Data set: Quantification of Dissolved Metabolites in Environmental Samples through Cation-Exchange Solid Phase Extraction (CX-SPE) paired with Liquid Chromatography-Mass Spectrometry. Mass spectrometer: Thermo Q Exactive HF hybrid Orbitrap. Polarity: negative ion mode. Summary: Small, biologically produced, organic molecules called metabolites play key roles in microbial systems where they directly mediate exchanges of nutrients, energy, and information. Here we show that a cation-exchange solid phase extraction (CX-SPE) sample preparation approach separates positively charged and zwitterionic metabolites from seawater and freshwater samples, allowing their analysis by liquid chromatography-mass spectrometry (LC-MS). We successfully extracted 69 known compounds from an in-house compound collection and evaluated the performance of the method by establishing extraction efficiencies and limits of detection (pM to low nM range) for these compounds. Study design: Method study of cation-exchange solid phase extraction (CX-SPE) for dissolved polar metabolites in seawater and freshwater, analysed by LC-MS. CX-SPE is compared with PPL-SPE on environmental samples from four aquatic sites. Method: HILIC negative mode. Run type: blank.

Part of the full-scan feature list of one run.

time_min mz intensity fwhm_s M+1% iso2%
11.67 176.057 3.7e4 17 - -
11.69 212.018 6.8e4 24 - -
11.70 61.116 1.7e5 23 - -
11.74 110.071 4.4e4 98 - -
11.77 199.007 4.5e4 22 - -
11.77 320.896 3.8e4 13 - -
11.80 377.086 4.5e4 15 - -
11.82 339.905 7.7e4 21 - -
11.82 61.036 6.9e4 61 - -
11.82 109.941 4.8e4 25 - -
11.82 188.093 4.4e4 19 - -
11.82 115.029 4.0e4 37 - -
11.82 199.073 3.7e4 25 - -
11.83 195.029 4.0e4 15 - -
11.85 227.105 5.8e4 17 - -
11.86 61.005 4.5e4 11 - -
11.90 267.073 5.9e4 8 - -
11.90 199.062 5.3e4 22 - -
11.90 149.054 4.2e4 14 - -
11.91 341.109 1.4e5 28 - -
11.91 227.098 5.7e4 14 - -
11.91 169.051 5.5e4 15 - -
11.91 207.992 4.7e4 10 - -
11.91 172.070 3.9e4 37 - -
11.91 158.035 3.7e4 13 - -
11.93 417.976 3.8e4 53 - -
11.96 155.035 3.9e4 12 - -
11.96 172.051 3.7e4 12 - -
11.99 381.204 4.7e4 18 - -
11.99 428.851 4.1e4 64 - -
12.01 74.961 4.4e4 13 - -
12.01 94.924 3.8e4 24 - -
12.03 122.967 2.9e5 164 - -
12.03 61.002 1.8e5 4 - -
12.03 61.027 7.8e4 44 - -
12.03 98.966 3.8e4 97 - -
12.05 76.003 8.3e4 15 - -
12.05 112.039 7.0e4 14 - -
12.05 189.040 7.0e4 47 - -
12.05 119.946 6.2e4 62 - -
12.05 79.029 4.3e4 9 - -
12.08 132.029 1.0e5 25 - -
12.09 114.935 1.2e5 17 - -
12.11 139.937 4.6e4 45 - -
12.13 61.017 8.1e4 15 - -
12.13 406.869 5.5e4 24 - -
12.13 184.020 4.0e4 8 - -
12.14 114.004 1.1e5 13 - -
12.16 176.082 5.4e4 13 - -
12.16 199.073 4.4e4 12 - -
12.16 255.100 4.1e4 18 - -
12.16 188.094 4.0e4 6 - -
12.17 131.036 3.0e5 12 - -
12.17 212.019 5.9e4 21 - -
12.17 94.997 4.8e4 37 - -
12.19 162.030 3.8e4 9 - -
12.24 199.018 1.0e5 12 - -
12.24 322.887 8.8e4 64 - -
12.24 94.963 5.4e4 75 - -
12.26 61.027 6.5e4 6 - -
12.26 181.014 5.5e4 20 - -
12.29 78.958 4.6e4 26 - -
12.29 512.833 4.0e4 8 - -
12.31 61.003 1.1e5 17 - -
12.31 114.935 9.8e4 5 - -
12.33 159.029 8.9e4 17 - -
12.36 212.016 4.3e4 4 - -
12.38 146.965 2.1e5 161 - -
12.38 348.870 6.5e4 22 - -
12.38 113.023 4.5e4 44 - -
12.38 258.922 4.0e4 52 - -
12.39 115.039 8.9e4 85 - -
12.39 180.926 5.4e4 101 - -
12.41 237.089 4.4e4 13 - -
12.41 117.928 3.8e4 6 - -
12.41 99.044 3.8e4 77 - -
12.43 116.928 2.9e5 12 - -
12.47 114.935 1.1e5 18 - -
12.47 166.014 4.3e4 19 - -
12.49 122.035 2.8e5 4 - -
12.49 172.062 1.7e5 34 - -
12.49 76.003 8.6e4 19 - -
12.49 93.019 5.3e4 17 - -
12.49 61.004 4.6e4 31 - -
12.51 141.066 4.3e4 23 - -
12.51 92.032 3.9e4 13 - -
12.53 143.071 4.5e4 145 - -
12.53 135.019 4.3e4 14 - -
12.54 157.011 5.9e4 23 - -
12.54 92.927 4.5e4 78 - -
12.54 227.094 4.3e4 71 - -
12.56 190.073 1.6e5 28 - -
12.56 108.056 1.4e5 16 - -
12.56 84.019 8.9e4 13 - -
12.56 162.078 8.7e4 12 - -
12.56 146.054 6.5e4 19 - -
12.56 176.046 5.9e4 10 - -
12.56 137.046 5.7e4 21 - -
12.56 199.073 5.4e4 41 - -
12.56 185.046 4.8e4 100 - -
12.56 217.072 4.8e4 47 - -
12.56 164.065 4.4e4 43 - -
12.56 242.997 4.2e4 19 - -
12.56 126.030 4.1e4 28 - -
12.56 84.044 3.9e4 18 - -
12.56 339.200 3.9e4 23 - -
12.56 218.105 3.9e4 30 - -
12.56 178.073 3.9e4 5 - -
12.56 219.088 3.8e4 24 - -
12.57 177.040 9.5e4 44 - -
12.57 235.122 4.3e4 29 - -
12.57 74.961 3.7e4 14 - -
12.59 162.030 4.1e4 15 - -
12.59 164.035 3.7e4 57 - -
12.61 182.047 4.4e4 25 - -
12.61 188.094 3.8e4 35 - -
12.62 61.027 7.0e4 33 - -
12.64 129.018 5.9e4 26 - -
12.64 503.078 5.4e4 9 - -
12.65 375.132 3.0e5 12 - -
12.65 212.132 6.9e4 52 - -
12.65 388.123 5.2e4 12 - -
12.65 415.142 4.4e4 12 - -
12.65 199.007 4.2e4 27 - -
12.65 241.085 3.9e4 15 - -
12.67 416.146 2.8e5 10 - -
12.67 391.123 1.4e5 11 - -
12.67 481.096 8.6e4 12 - -
12.67 397.114 7.4e4 13 - -
12.67 374.128 5.5e4 14 - -
12.69 399.155 6.0e4 11 - -
12.69 76.987 5.7e4 33 - -
12.70 122.035 2.4e5 7 - -
12.70 117.091 4.2e4 18 - -
12.70 131.043 3.9e4 12 - -
12.72 61.001 2.2e5 9 - -
12.72 210.079 1.2e5 33 - -
12.72 212.019 7.1e4 21 - -
12.72 172.051 3.8e4 21 - -
12.74 120.037 1.3e5 11 - -
12.74 164.082 7.8e4 14 - -
12.74 123.048 6.7e4 11 - -
12.74 143.026 5.9e4 10 - -
12.74 232.084 4.8e4 24 - -
12.74 84.990 4.0e4 41 - -
12.75 61.998 8.7e4 169 - -
12.75 61.010 4.2e4 9 - -
12.78 122.035 2.7e5 7 - -
12.78 108.019 1.8e5 15 - -
12.78 141.000 1.3e5 24 - -
12.78 192.998 8.3e4 12 - -
12.78 205.073 6.1e4 23 - -
12.78 135.019 3.8e4 11 - -
12.78 230.068 3.8e4 10 - -
12.78 115.014 3.7e4 9 - -
12.80 102.027 1.1e5 11 - -
12.80 175.024 9.0e4 50 - -
12.80 170.009 4.9e4 13 - -
12.80 148.062 4.1e4 41 - -
12.83 191.094 7.3e4 38 - -
12.83 61.004 5.7e4 26 - -
12.83 78.973 4.7e4 15 - -
12.85 182.009 4.3e4 33 - -
12.87 188.939 3.2e5 178 - -
12.88 122.035 3.1e5 8 - -
12.88 144.056 2.2e5 6 - -
12.88 133.040 1.6e5 4 - -
12.88 89.013 1.3e5 29 - -
12.88 225.089 1.0e5 42 - -
12.88 211.074 6.7e4 5 - -
12.88 230.105 6.3e4 15 - -
12.88 215.094 4.9e4 22 - -
12.88 162.030 4.8e4 14 - -
12.88 381.204 4.8e4 25 - -
12.88 226.073 4.6e4 31 - -
12.88 79.029 4.6e4 24 - -
12.88 223.074 4.4e4 19 - -
12.88 203.057 3.8e4 42 - -
12.88 94.924 3.7e4 43 - -
12.90 428.851 4.1e4 44 - -
12.90 158.016 4.0e4 57 - -
12.91 61.116 1.5e5 24 - -
12.93 310.878 7.6e4 96 - -
12.98 166.957 1.7e5 239 - -
12.98 94.040 3.7e4 21 - -
12.99 145.014 6.7e4 18 - -
13.01 114.935 1.0e5 10 - -
13.03 115.014 3.9e4 8 - -
13.04 122.035 2.3e5 9 - -
13.11 61.027 6.6e4 24 - -
13.11 191.019 6.2e4 21 - -
13.13 114.935 9.8e4 8 - -
13.13 158.055 3.8e4 14 - -
13.14 90.970 1.4e5 128 - -
13.16 90.009 2.5e5 17 - -
13.16 216.992 2.1e5 13 - -
13.16 199.062 7.2e4 8 - -
13.16 350.870 5.9e4 10 - -
13.16 226.074 4.9e4 5 - -
13.16 172.051 4.2e4 26 - -
